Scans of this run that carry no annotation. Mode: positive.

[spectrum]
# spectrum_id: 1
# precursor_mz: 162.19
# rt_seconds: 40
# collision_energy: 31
Peak	mass	I(rel)
1	104.13	43
2	103.10	1000
3	102.12	268
4	85.10	66
5	60.16	993

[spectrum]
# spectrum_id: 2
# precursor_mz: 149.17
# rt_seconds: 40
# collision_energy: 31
Peak	mass	I(rel)
1	131.09	145
2	130.09	1000
3	102.11	200

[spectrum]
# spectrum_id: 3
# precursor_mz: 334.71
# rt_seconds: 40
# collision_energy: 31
Peak	mass	I(rel)
1	261.02	1000
2	243.08	80
3	173.13	212
4	163.10	65
5	99.03	72

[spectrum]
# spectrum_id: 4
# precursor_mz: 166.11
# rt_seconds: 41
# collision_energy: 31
Peak	mass	I(rel)
1	149.01	746
2	147.94	74
3	131.05	73
4	102.09	44
5	75.11	1000
6	74.10	376
7	56.13	71

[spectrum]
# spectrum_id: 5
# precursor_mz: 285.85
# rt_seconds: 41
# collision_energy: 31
Peak	mass	I(rel)
1	268.02	1000
2	90.18	65

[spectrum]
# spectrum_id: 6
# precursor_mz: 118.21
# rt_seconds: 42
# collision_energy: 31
Peak	mass	I(rel)
1	118.13	262
2	72.24	53
3	60.14	1000
4	59.09	364

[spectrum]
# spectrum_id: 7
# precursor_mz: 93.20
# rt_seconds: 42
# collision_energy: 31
Peak	mass	I(rel)
1	75.21	1000
2	57.14	93

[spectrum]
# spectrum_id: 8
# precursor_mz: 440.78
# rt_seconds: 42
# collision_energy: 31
Peak	mass	I(rel)
1	422.93	1000
2	342.84	51
3	324.94	273
4	278.81	472
5	261.04	586

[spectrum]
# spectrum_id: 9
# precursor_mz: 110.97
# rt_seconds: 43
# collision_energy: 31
Peak	mass	I(rel)
1	111.17	78
2	101.06	64
3	94.09	66
4	93.16	147
5	92.55	54
6	84.06	111
7	83.21	1000
8	82.18	143
9	69.23	434
10	68.39	98
11	64.91	42
12	57.06	41

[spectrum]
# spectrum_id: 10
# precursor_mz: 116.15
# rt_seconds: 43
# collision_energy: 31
Peak	mass	I(rel)
1	70.11	1000

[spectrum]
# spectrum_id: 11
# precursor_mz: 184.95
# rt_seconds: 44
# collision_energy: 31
Peak	mass	I(rel)
1	93.07	1000
2	75.10	43

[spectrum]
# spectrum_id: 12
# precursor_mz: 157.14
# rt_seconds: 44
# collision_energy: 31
Peak	mass	I(rel)
1	139.10	42
2	112.13	49
3	111.07	1000

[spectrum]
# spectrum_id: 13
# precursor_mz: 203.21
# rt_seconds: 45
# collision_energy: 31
Peak	mass	I(rel)
1	185.24	56
2	172.07	226
3	159.22	73
4	158.15	1000
5	133.12	107
6	116.10	574
7	115.27	91
8	88.14	392
9	70.11	62

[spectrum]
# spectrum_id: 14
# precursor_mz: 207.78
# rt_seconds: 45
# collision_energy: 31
Peak	mass	I(rel)
1	190.19	269
2	188.96	265
3	180.23	76
4	179.19	51
5	164.21	138
6	162.18	150
7	161.16	47
8	160.10	47
9	151.20	41
10	147.17	62
11	134.18	163
12	133.21	120
13	105.16	43
14	103.08	83
15	88.11	1000

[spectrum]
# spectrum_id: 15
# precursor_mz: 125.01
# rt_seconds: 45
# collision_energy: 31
Peak	mass	I(rel)
1	109.18	329
2	108.14	304
3	107.07	1000
4	106.05	592
5	98.14	128
6	97.13	922
7	96.07	489
8	95.13	64
9	93.06	69
10	89.28	42
11	85.13	56
12	84.14	99
13	83.22	138
14	82.15	238
15	81.22	161
16	80.41	102
17	79.34	66
18	69.20	118
19	68.13	152
20	67.24	118
21	62.13	77

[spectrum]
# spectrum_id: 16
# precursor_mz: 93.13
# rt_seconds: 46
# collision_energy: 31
Peak	mass	I(rel)
1	75.17	1000
2	57.15	72

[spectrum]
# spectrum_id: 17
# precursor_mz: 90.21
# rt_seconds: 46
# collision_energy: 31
Peak	mass	I(rel)
1	73.16	59
2	72.16	1000
3	62.07	45
4	61.21	40

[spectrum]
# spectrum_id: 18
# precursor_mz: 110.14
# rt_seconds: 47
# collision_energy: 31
Peak	mass	I(rel)
1	101.14	82
2	93.14	1000
3	82.24	55
4	81.14	82
5	67.15	74

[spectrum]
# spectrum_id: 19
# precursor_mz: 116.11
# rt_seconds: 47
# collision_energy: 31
Peak	mass	I(rel)
1	70.11	1000

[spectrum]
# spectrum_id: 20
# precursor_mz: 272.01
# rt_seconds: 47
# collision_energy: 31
Peak	mass	I(rel)
1	254.89	1000
2	93.07	61

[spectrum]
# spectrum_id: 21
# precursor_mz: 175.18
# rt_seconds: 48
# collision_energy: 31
Peak	mass	I(rel)
1	158.17	44
2	157.09	246
3	129.06	770
4	112.07	1000

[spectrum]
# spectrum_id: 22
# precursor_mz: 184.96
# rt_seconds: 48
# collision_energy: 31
Peak	mass	I(rel)
1	167.11	138
2	142.14	66
3	139.10	54
4	110.11	125
5	93.08	1000
6	75.15	47

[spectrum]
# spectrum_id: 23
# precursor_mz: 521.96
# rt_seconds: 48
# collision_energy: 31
Peak	mass	I(rel)
1	504.64	122
2	486.65	1000
3	485.80	142
4	342.80	86
5	324.93	715

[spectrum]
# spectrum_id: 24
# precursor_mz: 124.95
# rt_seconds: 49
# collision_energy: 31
Peak	mass	I(rel)
1	125.14	203
2	108.07	306
3	107.14	554
4	106.10	270
5	97.17	1000
6	96.21	250
7	84.13	71
8	83.05	47
9	82.06	115
10	81.08	131
11	69.21	66
12	68.48	67

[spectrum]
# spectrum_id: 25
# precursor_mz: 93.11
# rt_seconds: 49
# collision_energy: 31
Peak	mass	I(rel)
1	75.24	1000
2	57.14	72

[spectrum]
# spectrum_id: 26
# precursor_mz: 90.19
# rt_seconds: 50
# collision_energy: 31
Peak	mass	I(rel)
1	72.14	1000
2	62.27	218
3	61.60	375

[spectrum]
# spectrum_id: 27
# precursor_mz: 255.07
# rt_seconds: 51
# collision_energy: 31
Peak	mass	I(rel)
1	123.09	1000

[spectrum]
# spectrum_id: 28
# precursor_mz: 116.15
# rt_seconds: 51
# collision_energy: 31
Peak	mass	I(rel)
1	70.10	1000

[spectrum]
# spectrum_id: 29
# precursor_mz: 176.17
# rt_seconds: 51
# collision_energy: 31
Peak	mass	I(rel)
1	159.17	149
2	134.11	184
3	131.15	98
4	130.11	1000
5	129.04	54
6	117.14	66
7	112.11	62
8	71.21	56

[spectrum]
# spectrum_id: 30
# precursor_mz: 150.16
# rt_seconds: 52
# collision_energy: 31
Peak	mass	I(rel)
1	150.09	1000
2	133.11	652
3	132.10	689
4	131.29	648
5	130.50	70
6	123.10	354
7	122.12	135
8	121.18	92
9	113.87	49
10	113.01	45
11	108.11	64
12	107.13	45
13	104.09	203
14	103.09	135
15	102.10	105
16	100.12	33
17	94.16	30
18	90.19	229
19	73.02	42

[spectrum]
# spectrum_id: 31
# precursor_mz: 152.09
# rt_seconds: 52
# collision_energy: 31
Peak	mass	I(rel)
1	135.09	903
2	134.19	394
3	133.04	404
4	124.17	142
5	123.14	454
6	110.15	99
7	109.22	655
8	108.17	129
9	107.13	1000
10	106.12	46
11	95.26	55
12	93.21	106
13	91.07	57
14	89.17	97

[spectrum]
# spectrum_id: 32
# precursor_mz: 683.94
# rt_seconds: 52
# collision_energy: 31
Peak	mass	I(rel)
1	666.74	315
2	648.61	627
3	616.47	63
4	504.28	71
5	486.40	1000
6	429.14	245
7	358.73	81
8	354.85	63
9	341.13	150
10	324.92	464

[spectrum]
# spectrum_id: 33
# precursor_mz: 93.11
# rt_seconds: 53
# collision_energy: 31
Peak	mass	I(rel)
1	75.20	1000
2	57.12	66

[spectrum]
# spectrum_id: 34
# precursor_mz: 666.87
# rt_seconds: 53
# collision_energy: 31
Peak	mass	I(rel)
1	649.50	1000
2	648.54	906
3	647.51	620
4	638.63	611
5	629.30	348
6	585.46	456
7	578.09	356
8	551.15	365
9	535.68	156
10	532.50	259
11	522.85	308
12	506.40	332
13	489.42	564
14	486.66	462
15	410.27	237
16	381.14	384
17	249.31	334

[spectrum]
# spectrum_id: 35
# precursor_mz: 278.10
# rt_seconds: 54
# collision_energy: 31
Peak	mass	I(rel)
1	260.12	1000

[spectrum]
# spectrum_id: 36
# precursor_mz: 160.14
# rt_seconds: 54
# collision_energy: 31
Peak	mass	I(rel)
1	101.07	1000
2	83.02	68
3	60.13	775

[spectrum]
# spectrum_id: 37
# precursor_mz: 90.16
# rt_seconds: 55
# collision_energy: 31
Peak	mass	I(rel)
1	90.13	43
2	72.12	1000
3	62.08	547
4	61.36	184
5	60.63	55

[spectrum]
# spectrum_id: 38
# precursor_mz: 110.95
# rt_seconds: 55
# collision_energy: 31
Peak	mass	I(rel)
1	111.20	93
2	94.10	54
3	93.12	930
4	84.16	63
5	83.10	1000
6	82.08	310
7	69.15	406
8	68.13	272
9	55.25	139

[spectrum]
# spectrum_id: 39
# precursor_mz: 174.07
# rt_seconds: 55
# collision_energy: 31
Peak	mass	I(rel)
1	155.83	128
2	114.07	1000
3	112.09	41
4	70.11	58

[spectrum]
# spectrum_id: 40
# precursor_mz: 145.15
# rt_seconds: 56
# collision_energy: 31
Peak	mass	I(rel)
1	127.06	694
2	103.11	42
3	99.09	91
4	86.14	63
5	85.15	1000

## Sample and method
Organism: Rattus norvegicus
Mass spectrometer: Thermo Q Exactive Orbitrap
Method: positive mode, reversed phase C18-PFP
Material: brain tissue
Sample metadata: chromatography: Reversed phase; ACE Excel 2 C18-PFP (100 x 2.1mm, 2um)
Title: Cocaine administration and withdrawal
